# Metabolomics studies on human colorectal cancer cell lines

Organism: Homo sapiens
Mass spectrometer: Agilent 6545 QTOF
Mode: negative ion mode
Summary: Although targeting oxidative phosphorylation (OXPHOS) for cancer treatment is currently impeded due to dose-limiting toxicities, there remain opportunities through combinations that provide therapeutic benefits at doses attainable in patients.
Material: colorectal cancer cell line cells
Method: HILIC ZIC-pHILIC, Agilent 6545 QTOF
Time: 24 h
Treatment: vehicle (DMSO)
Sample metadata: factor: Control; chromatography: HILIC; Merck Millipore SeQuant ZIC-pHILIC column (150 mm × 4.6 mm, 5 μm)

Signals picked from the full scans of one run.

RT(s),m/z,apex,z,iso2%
1800,268.993,2.2e3,-,-
1800,238.128,2.1e3,-,-
1802,265.148,2.9e3,-,-
1803,419.079,2.0e3,-,-
1804,1171.976,2.4e3,-,-
1804,560.899,5.5e3,-,-
1806,434.123,3.1e3,-,-
1806,191.017,1.9e3,-,-
1808,298.155,1.8e3,-,-
1809,594.962,5.3e3,-,-
1809,247.454,5.1e3,-,-
1809,308.150,1.8e3,-,-
1810,251.033,2.7e3,-,-
1810,379.933,1.9e3,-,-
1811,344.064,2.2e3,-,-
1812,616.063,2.4e3,-,-
1813,294.134,2.3e3,-,-
1813,652.114,1.8e3,-,-
1815,544.993,4.4e3,-,-
1815,604.141,2.1e3,-,-
1817,238.978,7.7e3,-,-
1817,288.995,6.6e3,-,-
1817,195.005,3.5e3,-,-
1817,480.969,3.2e3,-,-
1817,116.929,3.0e3,-,-
1817,372.972,2.0e3,-,-
1817,135.986,1.8e3,-,-
1818,338.992,8.5e3,-,-
1818,244.985,8.3e3,-,-
1818,181.006,8.0e3,-,-
1818,588.955,7.9e3,-,-
1818,194.989,7.0e3,-,-
1818,267.160,6.6e3,-,-
1818,332.903,6.4e3,-,-
1818,638.951,6.0e3,-,-
1818,128.021,5.9e3,-,-
1818,144.060,5.6e3,-,-
1818,131.006,5.2e3,-,-
1818,223.188,5.1e3,-,-
1818,170.997,4.8e3,-,-
1818,295.003,4.8e3,-,-
1818,245.003,4.1e3,-,-
1818,634.075,3.8e3,-,-
1818,238.996,3.6e3,-,-
1818,272.882,3.5e3,-,-
1818,171.013,3.1e3,-,-
1818,322.977,2.8e3,-,-
1818,188.982,2.7e3,-,-
1818,99.926,2.5e3,-,-
1818,268.162,2.3e3,-,-
1818,272.981,1.9e3,-,-
1819,115.934,7.0e3,-,-
1819,538.983,6.4e3,-,-
1819,388.988,5.3e3,-,-
1819,194.922,5.0e3,-,-
1819,172.990,4.8e3,-,-
1819,688.948,4.2e3,-,-
1819,267.179,3.6e3,-,-
1819,416.111,3.2e3,-,-
1819,530.965,2.3e3,-,-
1819,313.170,2.2e3,-,-
1819,251.050,2.2e3,-,-
1819,173.007,2.1e3,-,-
1819,262.989,2.0e3,-,-
1819,92.997,2.0e3,-,-
1819,194.906,8.5e3,-,-
1819,132.923,7.9e3,-,-
1819,364.892,6.9e3,-,-
1819,100.934,6.6e3,-,-
1819,96.979,6.3e3,-,-
1819,339.221,5.9e3,1,-
1819,416.088,5.6e3,-,-
1819,418.098,5.1e3,-,-
1819,484.880,5.0e3,1,-
1819,430.973,4.9e3,-,-
1819,132.938,4.1e3,-,-
1819,717.102,3.7e3,-,-
1819,335.902,3.6e3,-,-
1819,93.035,3.4e3,-,-
1819,100.946,3.3e3,-,-
1819,513.165,3.3e3,-,-
1819,232.924,3.1e3,-,-
1819,242.981,2.9e3,-,-
1819,430.996,2.8e3,-,-
1819,500.840,2.8e3,-,-
1819,671.095,2.6e3,-,-
1819,326.208,2.5e3,-,-
1819,379.931,2.3e3,-,-
1819,197.957,2.2e3,-,-
1819,622.822,2.2e3,-,-
1819,327.184,2.1e3,-,-
1819,411.088,2.0e3,-,-
1819,264.160,2.0e3,-,-
1819,240.998,1.8e3,-,-
1820,172.958,8.3e3,-,-
1820,135.945,7.4e3,-,-
1820,251.031,4.1e3,-,-
1820,293.177,3.9e3,-,-
1820,154.948,3.4e3,-,-
1820,183.012,3.3e3,-,-
1820,364.914,3.3e3,-,-
1820,338.904,3.0e3,-,-
1820,332.924,3.0e3,-,-
1820,726.105,2.9e3,-,-
1820,396.887,2.5e3,-,-
1820,162.956,2.3e3,-,-
1820,121.044,2.0e3,-,-
1820,191.018,1.9e3,-,-
1821,499.150,5.5e3,-,-
1821,485.132,5.2e3,1,-
1821,439.876,5.0e3,-,-
1821,396.865,4.4e3,-,-
1821,373.083,4.1e3,-,-
1821,835.155,3.2e3,-,-
1821,608.103,2.9e3,2,-
1821,128.035,2.9e3,-,-
1821,380.927,2.7e3,-,-
1821,716.604,2.4e3,-,-
1821,347.125,2.4e3,-,-
1821,543.850,2.4e3,-,-
1821,398.063,2.2e3,-,-
1821,362.894,2.1e3,-,-
1821,224.020,2.1e3,-,-
1821,471.115,1.9e3,-,-
1821,345.981,1.8e3,-,-
1821,380.976,7.5e3,-,-
1821,817.144,5.2e3,-,-
1821,1047.906,5.2e3,-,-
1821,265.152,4.8e3,-,-
1821,648.025,3.6e3,-,-
1821,518.851,3.3e3,-,-
1821,79.969,2.5e3,-,-
1821,510.875,2.4e3,-,-
1822,331.000,7.9e3,-,-
1822,336.919,6.8e3,-,-
1822,255.251,5.0e3,-,-
1822,135.970,4.5e3,-,-
1822,208.043,3.8e3,-,-
1822,544.846,3.7e3,1,-
1822,137.941,3.3e3,-,-
1822,379.908,3.1e3,-,-
1822,439.900,2.1e3,-,-
1822,298.157,2.1e3,-,-
1822,259.921,2.0e3,-,-
1823,95.981,6.4e3,-,-
1823,283.283,5.4e3,-,-
1823,604.113,4.5e3,1,-
1823,326.031,3.7e3,-,-
1823,95.992,3.6e3,-,-
1823,604.009,3.2e3,-,-
1823,291.160,3.0e3,-,-
1823,485.157,2.7e3,-,-
1823,77.970,2.7e3,-,-
1823,234.956,2.5e3,-,-
1823,355.076,2.4e3,-,-
1823,66.010,2.2e3,-,-
1823,381.904,2.2e3,-,-
1823,587.856,2.1e3,-,-
1823,508.060,2.1e3,-,-
1823,339.924,4.8e3,-,-
1823,297.173,4.8e3,-,-
1823,787.180,4.3e3,1,-
1823,652.085,4.0e3,1,-
1823,96.990,3.2e3,-,-
1823,344.062,2.7e3,-,-
1823,608.132,1.9e3,-,-
1823,694.983,1.9e3,-,-
1824,258.940,4.2e3,-,-
1824,342.025,3.7e3,-,-
1824,146.040,3.7e3,-,-
1824,708.095,3.6e3,2,-
1824,483.882,3.3e3,-,-
1824,1007.001,3.2e3,-,-
1824,588.853,3.1e3,-,-
1824,818.146,2.7e3,-,-
1824,257.924,2.2e3,-,-
1824,599.098,2.1e3,-,-
1824,342.047,2.1e3,-,-
1824,561.866,2.0e3,-,-
1825,86.000,8.1e3,-,-
1825,380.905,5.3e3,-,-
1825,717.601,2.7e3,-,-
1825,608.105,2.3e3,-,-
1825,154.962,2.1e3,-,-
1825,241.965,1.9e3,-,-
1825,669.113,1.8e3,-,-
1825,268.009,5.1e3,-,-
1825,329.092,4.3e3,-,-
1825,78.968,2.7e3,-,-
1825,268.029,2.5e3,-,-
1825,666.830,2.2e3,-,-
1825,617.164,2.2e3,-,-
1825,376.031,2.1e3,-,-
1825,373.104,1.9e3,-,-
1826,235.007,3.2e3,-,-
1827,146.025,7.8e3,-,-
1827,190.031,5.3e3,-,-
1827,344.045,4.5e3,-,-
1827,451.078,3.8e3,-,-
1827,329.114,2.1e3,-,-
